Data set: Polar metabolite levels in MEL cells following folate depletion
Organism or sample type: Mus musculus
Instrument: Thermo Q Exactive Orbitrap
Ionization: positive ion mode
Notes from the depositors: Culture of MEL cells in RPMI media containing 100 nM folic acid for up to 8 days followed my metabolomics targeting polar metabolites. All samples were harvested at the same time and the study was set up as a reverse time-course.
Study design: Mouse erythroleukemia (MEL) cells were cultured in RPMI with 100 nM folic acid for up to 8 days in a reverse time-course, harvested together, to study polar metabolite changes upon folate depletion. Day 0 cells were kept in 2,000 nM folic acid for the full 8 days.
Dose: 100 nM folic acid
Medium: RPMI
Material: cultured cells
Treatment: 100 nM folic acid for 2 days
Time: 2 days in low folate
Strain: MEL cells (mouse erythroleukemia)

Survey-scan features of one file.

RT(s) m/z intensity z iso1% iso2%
106 449.348 2.4e6 - - -
106 462.414 1.3e6 1 29 -
107 811.665 1.3e6 1 55 -
109 304.175 1.4e6 1 16 -
110 570.354 1.0e6 1 27 -
110 380.336 9.4e5 1 24 -
111 524.371 7.8e6 1 29 6
111 544.339 1.4e6 1 28 -
111 480.344 1.2e6 1 21 -
111 568.339 1.0e6 1 38 -
111 228.149 9.8e5 - - -
111 599.318 9.3e5 1 30 -
112 522.355 1.4e7 1 31 -
113 510.391 1.8e6 1 29 3
114 288.289 1.4e6 1 19 -
114 480.308 1.1e6 - - -
114 509.379 9.9e5 - - -
115 498.345 1.4e6 - - -
115 454.292 1.0e6 1 25 -
117 496.339 2.7e7 1 27 -
117 494.323 4.8e6 1 26 -
117 508.375 3.2e6 - - -
117 113.060 2.5e6 - - -
117 236.149 2.3e6 - - -
117 219.122 2.3e6 - - -
117 264.180 1.7e6 1 15 -
117 217.107 1.6e6 - - -
117 520.339 1.3e6 1 35 -
117 331.204 1.0e6 - - -
117 482.360 8.4e6 1 27 5
119 230.211 1.1e7 1 14 -
119 275.269 4.0e6 1 19 -
119 468.308 3.4e6 1 25 6
119 272.131 2.1e6 1 14 -
119 813.682 1.2e6 - - -
119 251.185 1.2e6 1 14 -
119 482.324 1.1e6 - - -
119 163.133 9.7e5 - - -
120 220.133 1.2e6 - - -
121 216.195 2.1e6 1 14 -
121 301.284 1.3e6 1 14 -
123 84.509 1.2e6 - - -
124 244.190 8.1e6 1 16 -
124 289.248 6.9e6 1 17 2
124 226.180 5.2e6 1 12 -
124 146.117 1.5e6 - - -
124 180.102 1.1e6 - - -
124 308.169 1.1e6 1 16 -
126 300.289 2.9e6 1 20 -
126 388.253 1.2e6 1 17 -
127 286.164 2.0e6 1 14 -
127 193.143 1.0e6 - - -
127 344.227 1.4e6 1 14 3
129 164.074 1.0e6 - - -
129 212.164 9.2e5 - - -
130 135.101 1.5e6 - - -
130 278.196 1.9e6 1 15 -
132 300.201 2.2e6 1 12 39
132 174.149 1.2e6 - - -
132 380.255 9.9e5 1 21 -
132 272.258 9.3e5 1 18 -
132 275.142 1.6e6 1 14 -
132 284.196 1.4e6 1 12 -
132 284.206 1.3e6 1 11 -
133 239.148 5.2e6 1 13 -
133 256.175 3.1e6 1 10 4
133 245.222 1.2e6 - - -
133 192.159 1.2e6 - - -
133 196.097 1.2e6 - - -
133 176.074 1.1e6 - - -
133 239.139 1.0e6 - - -
134 112.087 1.3e6 - - -
139 240.180 3.8e6 - - -
140 195.123 2.4e7 1 9 1
140 212.149 2.0e6 1 9 -
146 114.091 2.1e6 1 8 -
150 332.330 3.5e6 1 27 -
156 124.087 1.4e6 - - -
159 168.123 7.4e6 1 7 -
161 151.096 2.0e7 1 7 1
161 196.154 3.6e6 1 10 -
165 251.123 1.3e6 1 11 -
166 298.096 4.4e6 1 12 5
168 130.086 4.1e6 1 6 -
172 74.096 2.0e6 - - -
172 280.175 1.8e6 1 11 1
178 202.180 2.9e6 1 12 -
181 187.053 4.3e6 - - -
184 123.055 6.3e7 1 7 -
188 170.092 4.8e6 1 8 2
194 355.063 3.7e6 1 20 2
210 170.081 6.5e6 - - -
217 232.154 3.1e6 1 12 -
222 170.081 4.1e7 1 9 1
222 152.070 2.1e6 1 8 -
223 271.074 1.7e6 1 13 5
223 118.122 1.5e6 - - -
228 168.065 2.4e6 1 8 -
231 150.112 1.0e6 - - -
255 144.982 1.2e6 - - -
258 124.087 1.5e6 1 8 -
268 242.099 1.0e6 1 9 -
268 136.062 9.9e5 - - -
270 220.118 2.2e7 1 9 1
270 245.095 3.0e6 - - -
270 134.027 1.5e6 1 6 -
277 281.099 1.2e6 - - -
279 166.072 9.2e5 1 7 -
280 117.085 2.6e7 1 4 -
281 233.162 1.6e6 1 9 -
284 241.154 3.9e6 - - -
284 215.139 2.6e6 - - -
290 176.113 4.6e7 - - -
293 166.086 4.0e7 1 10 -
293 120.081 1.3e7 1 8 -
293 129.105 1.0e7 - - -
293 172.106 3.7e6 1 3 3
293 175.110 3.5e6 - - -
303 74.096 1.4e6 - - -
315 139.123 1.9e6 - - -
315 139.098 9.8e5 - - -
316 112.050 1.9e6 1 5 -
316 142.062 1.7e6 - - -
316 182.165 1.1e6 - - -
319 132.102 9.8e6 - - -
322 139.119 8.0e6 - - -
326 86.096 6.9e6 - - -
329 162.076 3.6e6 - - -
332 74.096 1.5e6 - - -
333 139.119 2.4e7 - - -
333 162.076 1.1e7 - - -
333 86.096 1.0e7 1 5 -
333 171.113 2.2e6 - - -
333 138.116 9.6e5 - - -
335 132.102 5.4e7 1 6 -
335 92.110 1.6e6 - - -
339 259.103 3.8e6 1 11 1
339 115.123 1.3e6 - - -
342 162.076 3.7e7 - - -
344 112.050 1.1e6 - - -
345 216.098 3.5e6 1 10 -
346 163.079 3.9e6 - - -
348 204.123 3.2e6 1 11 -
352 124.087 1.2e6 - - -
354 162.076 9.0e7 1 6 -
355 116.070 3.1e6 - - -
355 130.159 1.7e6 1 8 -
356 127.061 8.5e6 1 5 -
356 112.050 6.0e6 1 5 -
359 130.050 4.6e6 - - -
359 145.049 3.0e6 - - -
361 162.076 1.0e8 1 7 1
361 139.119 1.8e7 - - -
361 74.096 1.5e6 1 6 -
361 115.123 1.5e6 1 10 -
361 92.110 1.4e6 - - -
362 132.102 5.1e7 1 7 -
362 86.096 1.2e7 1 5 -
362 84.044 9.7e5 - - -
371 74.096 1.4e6 - - -
371 111.092 9.8e5 - - -
375 156.072 7.3e6 - - -
378 74.096 1.3e6 - - -
378 133.032 1.1e6 - - -
382 205.097 5.8e6 1 12 -
382 188.070 2.9e6 1 12 -
384 150.058 2.0e7 1 6 5
384 156.072 1.5e7 - - -
384 138.048 2.7e6 - - -
384 216.134 1.6e6 - - -
384 133.032 1.6e6 - - -
384 192.050 1.3e6 1 7 -
389 282.119 1.1e6 1 13 -
395 204.086 6.5e6 1 8 -
395 222.097 4.9e6 1 8 1
395 244.079 2.2e6 1 8 -
395 186.076 2.0e6 1 8 -
397 267.155 5.9e6 1 11 1
402 224.113 2.1e6 1 8 -
412 152.057 3.0e6 1 6 -
424 188.176 2.6e6 1 10 -
424 74.096 1.9e6 - - -
424 115.123 1.4e6 - - -
424 184.181 1.4e6 - - -
426 219.097 1.6e6 1 8 -
426 181.028 1.3e6 1 6 -
426 140.002 1.0e6 - - -
430 130.050 1.2e6 - - -
433 205.118 3.9e6 1 8 -
433 189.087 2.6e6 - - -
435 187.108 4.7e6 1 9 -
435 352.123 3.8e6 1 13 2
435 165.066 2.2e6 - - -
435 205.082 2.1e6 - - -
435 194.048 2.1e6 - - -
435 190.107 1.8e6 - - -
435 139.050 1.0e6 - - -
437 118.086 1.5e7 1 6 -
437 124.100 9.1e6 - - -
437 72.081 1.5e6 - - -
437 77.091 1.3e6 - - -
440 166.072 2.4e6 - - -
440 240.109 1.7e6 - - -
442 337.160 1.5e6 - - -
442 116.037 1.3e6 - - -
442 241.117 1.0e6 - - -
444 116.071 7.6e8 1 6 -
444 219.019 1.1e6 - - -
446 122.084 4.9e7 - - -
446 70.065 1.4e7 1 5 -
446 116.075 5.3e6 1 15 69
446 117.068 2.8e6 1 11 -
446 231.134 2.7e6 - - -
446 116.037 1.7e6 - - -
446 121.081 1.7e6 - - -
446 786.163 1.1e6 1 37 -
446 116.028 1.0e6 - - -
446 327.158 9.9e5 - - -
449 117.074 4.5e7 1 3 1
449 241.154 4.8e6 1 13 -
449 75.076 1.2e6 - - -
451 118.086 6.7e6 - - -
451 189.123 9.3e5 - - -
453 116.078 1.4e6 - - -
453 152.047 1.2e6 - - -
453 217.118 9.5e5 - - -
456 165.055 3.7e6 - - -
456 116.075 2.8e6 - - -
460 182.081 4.3e7 1 10 -
460 165.055 6.9e6 1 10 -
460 136.076 4.0e6 1 10 -
460 123.044 1.3e6 - - -
460 188.101 1.3e6 - - -
460 191.105 1.2e6 - - -
462 192.108 1.9e7 - - -
462 206.102 7.9e6 1 8 -
462 122.081 6.8e6 1 5 -
462 174.085 2.2e6 - - -
462 145.099 1.7e6 - - -
474 162.112 1.6e7 1 8 1
474 144.982 2.0e6 - - -
479 810.132 2.7e6 1 30 9
481 146.980 9.2e5 - - -
483 266.069 1.0e6 1 10 4
484 264.107 4.2e6 1 11 2
484 385.128 1.2e6 1 15 6
486 252.107 1.3e6 1 9 -
486 213.123 1.0e6 1 13 -
492 173.092 6.1e6 1 8 -
492 244.129 1.4e6 1 10 -
495 166.053 2.8e6 1 5 5
498 306.129 5.9e6 1 12 2
502 279.118 7.2e6 1 10 1
504 344.090 4.6e6 1 13 4
504 213.016 4.0e6 1 5 -
504 230.042 1.2e6 - - -
505 269.039 2.8e6 1 5 2
505 292.115 2.1e6 1 8 2
506 247.057 2.1e7 1 6 2
509 254.069 2.0e7 1 8 4
509 390.114 5.4e6 1 15 3
510 276.051 1.1e6 1 7 4
511 201.016 2.9e6 1 4 -
513 247.140 6.8e6 1 10 -
514 383.399 1.0e6 1 31 5
515 237.108 6.9e6 1 8 -
515 253.103 1.5e6 1 9 -
518 212.095 2.1e7 1 7 5
518 238.092 2.3e6 1 9 -
518 255.118 2.1e6 1 9 -
519 265.103 2.1e6 1 10 -
520 209.077 2.0e6 1 9 -
520 225.071 1.9e6 1 7 -
521 330.102 9.2e5 1 8 -
522 174.040 1.4e7 1 7 -
522 210.061 1.2e7 1 7 1
522 192.050 1.0e7 1 7 2
522 276.191 2.7e6 1 15 -
522 146.045 1.9e6 - - -
522 208.045 1.2e6 - - -
522 190.034 1.2e6 - - -
522 179.040 1.1e6 - - -
522 156.029 9.5e5 - - -
523 274.092 3.0e6 1 10 2
523 302.070 3.0e6 1 5 3
525 198.097 2.6e7 1 7 1
525 180.086 6.4e6 1 8 -
525 338.050 2.8e6 - - -
525 226.128 2.3e6 1 9 -
525 145.049 1.9e6 - - -
525 719.057 1.5e6 - - -
525 336.053 1.5e6 - - -
525 285.046 1.2e6 - - -
525 177.043 1.1e6 - - -
525 342.044 1.0e6 - - -
525 707.074 9.9e5 - - -
526 338.341 2.5e6 1 26 -
527 713.066 7.8e6 1 8 78
527 203.052 7.6e6 - - -
527 711.069 6.6e6 1 8 -
527 717.060 3.7e6 - - -
527 709.072 3.6e6 1 9 -
527 340.046 2.5e6 - - -
527 232.042 2.1e6 - - -
527 349.117 1.9e6 1 15 -
527 130.050 1.6e6 - - -
527 446.053 1.5e6 - - -
527 383.115 1.0e6 1 13 -
527 162.076 1.0e6 - - -
529 156.077 5.0e7 1 6 -
529 165.088 2.3e7 - - -
529 120.065 2.0e7 1 4 -
529 440.060 3.7e6 1 13 17
529 380.111 1.9e6 1 19 -
529 110.071 1.9e6 - - -
529 310.112 1.7e6 1 11 -
529 118.079 1.6e6 - - -
529 550.133 1.6e6 - - -
529 102.055 1.4e6 - - -
529 178.059 1.3e6 - - -
529 74.060 1.3e6 - - -
529 164.085 1.2e6 - - -
529 444.056 1.1e6 - - -
529 448.050 1.0e6 - - -
529 499.056 9.6e5 - - -
530 446.158 1.3e7 1 19 4
530 258.132 1.2e6 - - -
531 441.162 1.6e7 1 22 4
531 258.121 4.7e6 - - -
531 125.076 3.4e6 - - -
531 445.162 3.4e6 - - -
531 258.128 3.1e6 - - -
531 184.073 2.4e6 - - -
531 257.997 2.0e6 - - -
531 251.124 1.5e6 - - -
531 258.217 1.5e6 - - -
531 261.117 1.3e6 - - -
531 458.122 1.3e6 1 11 -
531 258.083 1.2e6 - - -
532 336.087 7.9e6 1 12 4
534 258.110 1.3e9 1 9 -
534 296.065 3.3e6 - - -
534 516.216 2.3e6 1 22 -
534 261.604 1.8e6 - - -
534 146.165 1.6e6 - - -
534 523.198 1.4e6 1 16 -
535 362.083 1.9e7 1 11 4
535 361.087 4.8e6 - - -
536 262.102 9.0e6 2 20 -
536 125.000 3.0e6 - - -
536 768.121 1.4e6 - - -
536 258.136 1.2e6 - - -
536 258.003 1.1e6 - - -
536 257.971 1.0e6 - - -
537 515.212 1.3e7 - - -
537 537.194 3.6e6 1 16 -
537 258.080 9.2e5 - - -
538 280.091 1.7e7 1 8 1
538 260.114 1.5e7 - - -
538 284.106 1.2e7 1 7 -
538 258.098 6.9e6 - - -
538 259.107 4.0e6 - - -
538 258.091 3.1e6 - - -
538 283.109 2.8e6 - - -
538 132.076 2.0e6 - - -
538 666.131 2.0e6 1 26 -
538 257.999 2.0e6 - - -
538 258.217 1.2e6 - - -
539 397.153 1.5e6 1 17 -
540 132.065 1.9e8 1 6 1
540 258.087 1.8e6 - - -
540 258.248 1.0e6 - - -
543 86.060 6.9e6 1 5 -
543 114.055 3.3e6 - - -
545 129.066 2.3e7 1 4 -
545 94.062 1.6e6 - - -
545 696.141 1.4e6 1 29 -
547 90.055 7.8e7 1 3 -
547 217.129 6.4e6 1 9 -
548 376.128 2.5e6 1 15 5
549 203.052 1.3e6 - - -
552 348.070 1.3e7 1 9 2
553 329.145 2.8e6 - - -
554 147.076 2.1e8 - - -
556 664.115 6.5e7 1 23 5
556 146.092 8.5e6 1 5 -
556 73.790 2.3e6 - - -
556 686.096 1.7e6 1 24 -
556 73.789 1.5e6 - - -
557 332.561 4.9e6 2 32 -
558 169.058 1.5e6 - - -
561 220.081 1.3e6 - - -
561 130.045 1.0e6 - - -
563 130.050 1.7e8 1 5 -
563 104.107 3.1e7 1 5 -
563 148.079 2.9e7 1 2 1
563 84.044 1.2e7 1 4 -
563 147.071 3.4e6 - - -
563 147.070 3.1e6 - - -
563 149.080 3.1e6 1 6 -
